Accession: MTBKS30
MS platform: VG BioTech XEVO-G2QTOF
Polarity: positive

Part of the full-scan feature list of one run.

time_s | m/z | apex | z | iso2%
27 | 97.969 | 4.7e1 | - | -
49 | 122.924 | 1.8e3 | - | -
49 | 206.886 | 1.1e3 | - | -
57 | 382.086 | 1.7e2 | - | -
58 | 383.073 | 9.0e1 | - | -
66 | 231.964 | 9.6e1 | - | -
82 | 179.049 | 3.3e2 | - | -
83 | 76.022 | 9.6e1 | - | -
83 | 84.045 | 4.2e1 | - | -
89 | 68.998 | 2.0e2 | - | -
89 | 129.018 | 7.4e1 | - | -
91 | 87.011 | 8.1e1 | - | -
97 | 111.005 | 4.3e1 | - | -
109 | 86.097 | 2.5e2 | - | -
113 | 132.101 | 1.1e2 | - | -
116 | 202.181 | 3.0e2 | - | -
131 | 135.039 | 1.0e2 | - | -
132 | 164.043 | 1.4e2 | - | -
132 | 89.038 | 9.3e1 | - | -
133 | 163.039 | 7.9e2 | - | -
133 | 251.139 | 8.8e2 | - | -
133 | 145.027 | 1.9e2 | - | -
133 | 117.030 | 1.9e2 | - | -
133 | 135.044 | 1.4e2 | - | -
133 | 72.083 | 1.0e2 | - | -
133 | 145.030 | 2.1e2 | - | -
133 | 146.032 | 4.1e1 | - | -
134 | 89.107 | 2.4e2 | - | -
134 | 234.110 | 1.2e2 | - | -
134 | 117.034 | 8.2e1 | - | -
135 | 107.044 | 5.6e1 | - | -
136 | 103.052 | 7.2e1 | - | -
138 | 120.081 | 1.2e3 | - | -
138 | 166.084 | 3.2e2 | - | -
138 | 121.077 | 3.5e1 | - | -
145 | 163.039 | 1.1e3 | - | -
145 | 135.043 | 2.0e2 | - | -
145 | 145.030 | 2.0e2 | - | -
145 | 251.140 | 9.6e2 | 1 | -
145 | 89.108 | 2.4e2 | - | -
147 | 117.037 | 1.1e2 | - | -
147 | 89.038 | 8.3e1 | - | -
147 | 117.031 | 1.3e2 | - | -
147 | 72.080 | 1.1e2 | - | -
148 | 115.087 | 5.6e1 | - | -
160 | 117.037 | 1.2e2 | - | -
161 | 177.054 | 8.3e2 | 1 | -
161 | 117.024 | 4.9e1 | - | -
161 | 146.034 | 9.7e1 | - | -
161 | 248.125 | 8.7e1 | - | -
162 | 265.155 | 6.6e2 | 1 | -
162 | 145.028 | 4.8e2 | - | -
168 | 146.061 | 3.3e2 | - | -
168 | 188.073 | 2.3e2 | - | -
168 | 115.055 | 3.9e1 | - | -
174 | 177.055 | 3.7e2 | - | -
174 | 145.027 | 1.6e2 | - | -
177 | 303.052 | 5.3e2 | - | -
177 | 304.049 | 6.7e1 | - | -
177 | 465.101 | 2.9e2 | - | -
177 | 304.062 | 8.2e1 | - | -
184 | 118.034 | 1.9e2 | - | -
186 | 163.039 | 5.3e3 | 1 | -
186 | 145.028 | 2.4e3 | 1 | -
186 | 117.033 | 1.7e3 | - | -
186 | 135.044 | 1.6e3 | 1 | -
186 | 107.049 | 1.7e2 | - | -
186 | 89.038 | 1.0e3 | 1 | -
188 | 118.038 | 7.4e1 | - | -
189 | 147.043 | 9.0e1 | - | -
192 | 145.033 | 6.1e1 | - | -
194 | 145.024 | 6.0e1 | - | -
203 | 117.034 | 3.8e2 | - | -
203 | 135.042 | 2.5e2 | - | -
203 | 145.029 | 4.7e2 | - | -
204 | 163.038 | 1.3e3 | - | -
205 | 145.026 | 4.3e2 | - | -
205 | 89.039 | 2.4e2 | - | -
205 | 164.044 | 2.1e2 | - | -
208 | 240.158 | 1.2e3 | - | -
212 | 235.181 | 1.4e3 | - | -
212 | 86.097 | 1.1e3 | - | -
213 | 236.188 | 2.5e2 | - | -
213 | 236.177 | 1.5e2 | - | -
213 | 87.099 | 9.8e1 | - | -
229 | 119.048 | 1.2e2 | - | -
235 | 303.051 | 6.8e2 | 1 | -
235 | 611.163 | 9.3e1 | - | -
245 | 229.049 | 1.5e2 | - | -
245 | 303.050 | 2.2e3 | 1 | -
245 | 153.019 | 2.8e2 | - | -
245 | 137.023 | 1.2e2 | - | -
245 | 165.016 | 9.7e1 | - | -
247 | 287.055 | 5.8e3 | 1 | -
247 | 449.107 | 1.7e3 | - | -
249 | 288.060 | 8.2e2 | - | -
249 | 289.075 | 3.5e1 | - | -
253 | 288.064 | 1.6e2 | - | -
256 | 889.541 | 3.1e2 | - | -
262 | 98.098 | 1.2e2 | - | -
